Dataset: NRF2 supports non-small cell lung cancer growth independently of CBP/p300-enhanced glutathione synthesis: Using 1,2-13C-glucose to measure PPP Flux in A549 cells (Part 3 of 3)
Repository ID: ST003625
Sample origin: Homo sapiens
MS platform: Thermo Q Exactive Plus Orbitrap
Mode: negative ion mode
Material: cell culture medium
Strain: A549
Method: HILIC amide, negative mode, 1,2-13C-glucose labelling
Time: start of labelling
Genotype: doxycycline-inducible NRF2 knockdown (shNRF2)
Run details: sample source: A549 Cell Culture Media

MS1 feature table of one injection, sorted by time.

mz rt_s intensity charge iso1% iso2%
213.963 55 3.3e5 - - -
251.059 55 1.7e5 - - -
200.998 55 1.6e5 - - -
259.936 55 1.4e5 - - -
241.010 55 1.3e5 - - -
593.123 55 1.1e5 - - -
136.973 55 9.9e4 - - -
655.422 55 9.4e4 - - -
249.153 55 9.3e4 - - -
461.116 55 8.8e4 - - -
185.081 55 7.7e4 - - -
623.573 55 7.5e4 - - -
149.009 55 8.9e5 - - -
359.296 55 5.7e5 1 26 -
386.819 55 3.0e5 - - -
367.358 55 2.8e5 1 29 -
325.311 55 2.6e5 - - -
423.312 55 2.3e5 - - -
595.542 55 2.1e5 1 34 -
148.906 55 1.6e5 - - -
353.343 55 1.6e5 - - -
226.061 55 1.4e5 - - -
729.178 55 1.4e5 1 53 -
128.009 55 1.2e5 - - -
360.193 55 1.2e5 - - -
381.374 55 1.2e5 - - -
566.351 55 1.1e5 - - -
581.141 55 1.0e5 - - -
337.311 55 1.0e5 - - -
176.842 55 9.1e4 - - -
339.327 55 1.1e6 1 18 -
166.040 55 1.1e6 - - -
521.083 55 3.9e5 - - -
527.236 55 3.8e5 1 51 -
257.939 55 3.6e5 - - -
300.026 55 2.9e5 - - -
390.813 55 2.0e5 - - -
513.219 55 1.8e5 - - -
145.050 55 1.4e5 - - -
384.822 55 1.2e5 - - -
255.026 55 1.2e5 - - -
137.009 55 1.1e5 - - -
238.942 55 1.1e5 - - -
508.282 55 1.0e5 - - -
337.275 55 1.0e5 - - -
598.516 55 9.7e4 - - -
120.015 55 9.3e4 - - -
226.024 55 7.8e4 - - -
352.858 56 2.1e5 - - -
264.161 56 1.8e5 - - -
173.118 56 1.8e5 - - -
92.994 56 1.7e5 - - -
144.991 56 1.4e5 - - -
60.001 56 1.3e5 - - -
356.852 56 1.2e5 - - -
197.154 56 1.1e5 - - -
235.064 56 3.4e5 - - -
60.019 56 2.4e5 - - -
363.184 56 2.2e5 - - -
309.280 56 2.2e5 - - -
201.025 56 2.1e5 - - -
239.201 56 9.8e4 - - -
297.280 56 1.2e6 1 18 -
68.994 56 7.4e5 - - -
351.185 56 5.6e5 - - -
388.816 56 2.6e5 - - -
354.855 56 2.3e5 - - -
560.876 56 2.1e5 - - -
171.831 56 1.8e5 - - -
195.138 56 1.4e5 - - -
286.950 56 9.3e4 - - -
447.064 57 1.5e6 1 29 22
299.026 57 1.5e6 - - -
388.156 57 1.1e6 1 28 -
239.129 57 6.8e5 - - -
369.301 57 4.8e5 - - -
93.000 57 4.6e5 - - -
421.299 57 4.0e5 - - -
381.195 57 2.9e5 - - -
295.264 57 2.1e5 - - -
439.265 57 1.9e5 - - -
134.864 57 1.7e5 - - -
125.042 57 1.7e5 - - -
169.122 57 1.4e5 - - -
365.267 57 1.6e6 1 26 -
157.122 57 1.5e6 - - -
126.904 57 1.0e6 - - -
326.270 57 5.8e5 - - -
403.289 57 5.2e5 - - -
343.170 57 4.3e5 - - -
277.166 57 3.2e5 - - -
74.989 57 2.4e5 - - -
353.306 57 2.3e5 - - -
221.154 57 2.1e5 - - -
62.020 57 2.0e5 - - -
589.518 57 1.8e5 - - -
71.067 57 1.6e5 - - -
60.031 57 1.6e5 - - -
383.190 57 1.5e5 - - -
270.995 57 1.4e5 - - -
375.248 57 1.4e6 - - -
658.517 57 1.4e6 - - -
119.016 57 1.3e6 - - -
329.270 57 1.1e6 - - -
265.075 57 9.3e5 - - -
233.154 57 7.7e5 - - -
70.816 57 7.2e5 - - -
488.238 57 6.2e5 - - -
417.251 57 5.0e5 - - -
92.020 57 3.9e5 - - -
259.813 57 3.8e5 - - -
471.943 57 3.8e5 - - -
303.233 57 3.7e5 - - -
381.241 57 3.6e5 - - -
339.290 57 3.4e5 - - -
399.323 57 2.0e5 - - -
482.783 57 1.8e5 - - -
227.059 57 1.6e5 - - -
217.011 57 1.6e5 - - -
156.004 57 1.5e5 - - -
279.161 57 1.5e5 - - -
67.175 57 1.1e5 - - -
567.536 57 9.6e5 1 41 -
261.813 57 4.1e5 - - -
390.240 57 3.2e5 - - -
301.023 57 2.9e5 - - -
411.234 57 2.6e5 - - -
199.133 57 2.5e5 - - -
537.489 57 1.4e5 - - -
119.034 58 1.5e6 - - -
179.037 58 8.7e5 - - -
298.239 58 5.6e5 - - -
343.286 58 4.6e5 - - -
389.077 58 4.5e5 - - -
417.322 58 4.3e5 - - -
433.066 58 2.8e5 - - -
390.077 58 2.2e5 - - -
225.031 58 1.8e5 - - -
358.993 58 1.6e5 - - -
315.254 58 9.3e5 1 28 -
186.113 58 7.2e5 - - -
659.520 58 6.8e5 1 40 -
410.222 58 5.3e5 - - -
357.014 58 4.4e5 - - -
359.048 58 4.0e5 - - -
413.222 58 3.6e5 - - -
373.063 58 3.5e5 - - -
330.273 58 2.7e5 - - -
327.057 58 2.3e5 - - -
376.251 58 2.3e5 - - -
484.783 58 2.2e5 - - -
433.012 58 2.2e5 - - -
355.158 58 2.2e5 - - -
183.138 58 2.0e5 - - -
213.149 58 1.9e5 - - -
301.238 58 1.2e6 1 17 -
63.808 58 1.1e6 - - -
495.300 58 8.6e5 1 32 -
325.275 58 4.5e5 - - -
193.090 58 4.3e5 - - -
267.233 58 4.1e5 - - -
523.331 58 3.9e5 - - -
279.233 58 3.8e5 - - -
154.993 58 3.7e5 - - -
225.149 58 3.4e5 - - -
187.097 58 3.3e5 - - -
171.065 58 3.0e5 - - -
169.992 58 2.9e5 - - -
119.946 58 2.5e5 - - -
203.110 58 2.4e5 - - -
116.933 58 1.7e5 - - -
219.102 58 1.6e6 1 19 -
237.149 58 9.8e5 - - -
277.144 58 9.0e5 1 26 -
171.102 58 5.8e5 - - -
311.259 58 5.3e5 - - -
372.065 58 4.9e5 - - -
533.455 58 3.5e5 - - -
389.291 58 2.7e5 - - -
431.033 58 2.6e5 - - -
95.980 58 2.4e5 - - -
461.294 58 2.3e5 - - -
146.907 58 2.1e5 - - -
88.969 58 1.9e5 - - -
147.011 58 1.6e5 - - -
299.044 59 1.6e6 - - -
315.058 59 1.6e6 1 21 18
337.906 59 7.9e5 3 68 -
381.881 59 7.0e5 - - -
323.221 59 6.3e5 - - -
353.210 59 5.6e5 - - -
393.268 59 4.9e5 - - -
375.024 59 3.4e5 - - -
285.065 59 3.4e5 - - -
155.070 59 3.3e5 - - -
145.050 59 3.1e5 - - -
283.422 59 3.0e5 - - -
211.133 59 2.8e5 - - -
375.258 59 2.6e5 - - -
390.847 59 2.5e5 - - -
507.031 59 2.5e5 - - -
118.926 59 2.4e5 - - -
226.024 59 2.2e5 - - -
64.059 59 2.2e5 - - -
225.007 59 6.1e5 - - -
117.018 59 5.0e5 - - -
142.019 59 3.8e5 - - -
185.118 59 2.4e5 - - -
207.012 59 1.3e6 - - -
240.064 59 1.1e6 - - -
375.042 59 5.7e5 - - -
258.241 59 4.3e5 - - -
283.229 59 3.3e5 - - -
249.025 59 3.2e5 - - -
95.980 59 2.3e5 - - -
200.999 59 1.7e5 - - -
157.050 59 1.6e5 - - -
110.035 59 1.5e5 - - -
317.212 59 3.3e5 - - -
392.846 59 3.3e5 - - -
118.029 59 1.9e5 - - -
61.986 59 1.9e5 - - -
207.139 59 1.8e5 - - -
355.158 59 1.8e5 - - -
390.203 59 1.7e5 - - -
156.004 59 1.5e5 - - -
101.023 60 1.4e6 1 7 -
337.025 60 5.3e5 - - -
448.174 60 2.9e5 - - -
309.171 60 2.7e5 - - -
400.021 60 2.3e5 - - -
303.013 60 2.2e5 - - -
231.123 60 1.7e5 - - -
128.996 60 1.6e5 - - -
387.229 60 1.6e5 - - -
225.185 60 1.5e5 - - -
277.181 60 8.1e5 - - -
213.185 60 4.8e5 - - -
158.060 60 4.4e5 - - -
333.220 60 4.3e5 - - -
327.290 60 3.8e5 - - -
162.055 60 1.9e5 - - -
152.034 60 1.6e5 - - -
280.115 60 1.2e5 - - -
208.015 60 1.1e5 - - -
176.842 60 1.1e5 - - -
421.281 60 5.4e5 - - -
249.149 60 3.1e5 - - -
169.877 60 3.0e5 - - -
454.051 60 2.7e5 - - -
335.217 60 1.7e5 - - -
198.113 60 1.6e5 - - -
82.040 60 1.5e5 - - -
85.003 60 1.4e5 - - -
62.003 60 1.1e5 - - -
166.014 60 4.3e5 - - -
239.092 60 2.8e5 - - -
326.140 60 1.5e5 - - -
199.006 61 3.2e5 - - -
119.975 61 1.6e5 - - -
195.102 61 1.4e5 - - -
150.008 61 1.3e5 - - -
314.278 61 8.1e4 - - -
199.170 61 1.1e6 1 17 -
138.019 61 9.5e5 - - -
449.312 61 1.9e5 - - -
135.019 61 1.3e5 - - -
105.045 61 9.6e4 - - -
327.181 61 7.7e4 - - -
211.046 61 8.7e5 - - -
248.847 61 5.2e5 - - -
248.080 61 2.5e5 2 48 -
137.023 61 2.3e5 - - -
341.161 61 1.7e5 - - -
301.006 61 1.6e5 - - -
257.212 61 1.4e5 - - -
386.161 61 1.0e5 - - -
212.045 61 9.6e4 - - -
395.244 61 9.2e4 - - -
500.244 61 8.3e4 - - -
378.053 61 8.3e4 - - -
149.009 62 1.2e6 - - -
226.061 62 1.1e6 1 15 -
208.046 62 2.5e5 - - -
287.044 62 2.2e5 - - -
301.060 62 2.0e5 - - -
316.188 62 1.5e5 - - -
213.043 62 9.1e4 - - -
95.951 62 8.9e4 - - -
263.165 62 6.0e5 1 20 -
135.044 62 4.9e5 - - -
96.008 62 1.3e5 - - -
447.134 62 7.1e5 1 21 -
380.033 62 7.0e5 1 25 13
270.215 62 4.6e5 - - -
242.038 62 4.4e5 - - -
243.036 62 3.8e5 - - -
185.154 62 3.8e5 - - -
255.196 62 2.5e5 - - -
285.244 62 1.9e5 - - -
304.035 62 1.5e5 - - -
301.023 62 1.5e5 - - -
267.197 62 1.2e5 - - -
171.873 62 9.9e4 - - -
227.004 62 7.8e4 - - -
135.970 62 1.0e6 - - -
115.075 62 9.4e5 1 8 -
315.229 62 4.1e5 1 25 -
209.968 62 3.4e5 - - -
339.904 62 2.6e5 - - -
213.055 62 2.4e5 - - -
136.015 62 2.2e5 - - -
353.014 62 2.0e5 - - -
277.015 62 1.7e5 - - -
408.224 62 1.6e5 - - -
253.123 62 1.6e5 - - -
171.011 62 1.5e5 - - -
154.946 62 1.4e5 - - -
456.031 62 1.1e5 - - -
158.988 62 1.0e5 - - -
255.087 62 9.9e4 - - -
187.060 62 8.7e4 - - -
128.009 62 8.3e4 - - -
393.035 62 7.9e4 - - -
111.080 62 7.9e4 - - -
96.959 63 1.4e6 - - -
151.039 63 1.3e6 1 10 -
159.065 63 4.8e5 - - -
356.172 63 4.2e5 1 22 -
144.044 63 4.1e5 - - -
150.001 63 1.9e5 - - -
196.994 63 1.8e5 - - -
236.105 63 1.7e5 - - -
125.990 63 1.2e5 - - -
167.931 63 1.1e5 - - -
159.938 63 1.0e5 - - -
318.203 63 1.0e5 - - -
121.028 63 1.6e6 1 8 -
249.100 63 5.3e5 - - -
82.953 63 4.5e5 - - -
253.144 63 2.2e5 - - -
232.924 63 1.7e5 - - -
84.950 63 1.7e5 - - -
257.176 63 1.6e5 - - -
146.024 63 1.3e5 - - -
355.010 63 1.0e5 - - -
121.943 63 8.2e4 - - -
147.945 63 7.8e4 - - -
311.223 63 3.0e5 - - -
405.249 63 1.8e5 - - -
180.033 63 1.4e5 - - -
272.883 63 1.3e5 - - -
348.043 63 9.8e4 - - -
267.037 63 9.4e4 - - -
301.213 63 1.5e5 - - -
221.154 63 1.4e5 - - -
193.086 63 1.2e5 - - -
241.072 63 1.1e5 - - -
224.165 63 9.0e4 - - -
383.176 64 2.6e5 1 21 86
190.883 64 1.4e5 - - -
441.301 64 9.1e4 - - -
271.228 64 1.6e6 1 18 -
127.000 64 9.5e5 - - -
171.138 64 6.0e5 1 16 -
208.934 64 4.4e5 - - -
347.200 64 2.8e5 1 19 -
241.181 64 2.2e5 - - -
286.912 64 9.5e4 - - -
466.266 64 8.9e4 - - -
449.150 64 8.2e4 - - -
180.102 64 3.2e5 - - -
446.172 64 2.6e5 - - -
210.931 64 1.9e5 - - -
181.123 64 8.0e4 - - -
339.200 64 7.9e4 - - -
169.122 64 1.2e5 - - -
192.883 64 1.2e5 - - -
243.160 64 8.6e4 - - -
135.970 65 1.1e6 - - -
313.931 65 1.4e5 - - -
119.016 65 1.0e6 - - -
62.243 65 3.0e5 - - -
227.165 65 3.0e5 - - -
283.191 65 2.1e5 - - -
116.933 65 1.9e5 - - -
267.160 65 1.5e5 - - -
164.034 65 1.4e5 - - -
463.291 65 1.0e5 - - -
235.953 65 5.9e5 - - -
113.060 65 8.0e4 - - -
167.836 66 2.2e5 - - -
182.045 66 1.9e5 - - -
394.844 66 7.5e4 - - -
167.877 66 3.3e5 - - -
415.234 66 1.4e5 - - -
110.975 66 1.8e5 - - -
143.990 66 1.5e5 - - -
148.969 66 1.3e5 - - -
222.952 66 8.3e4 - - -
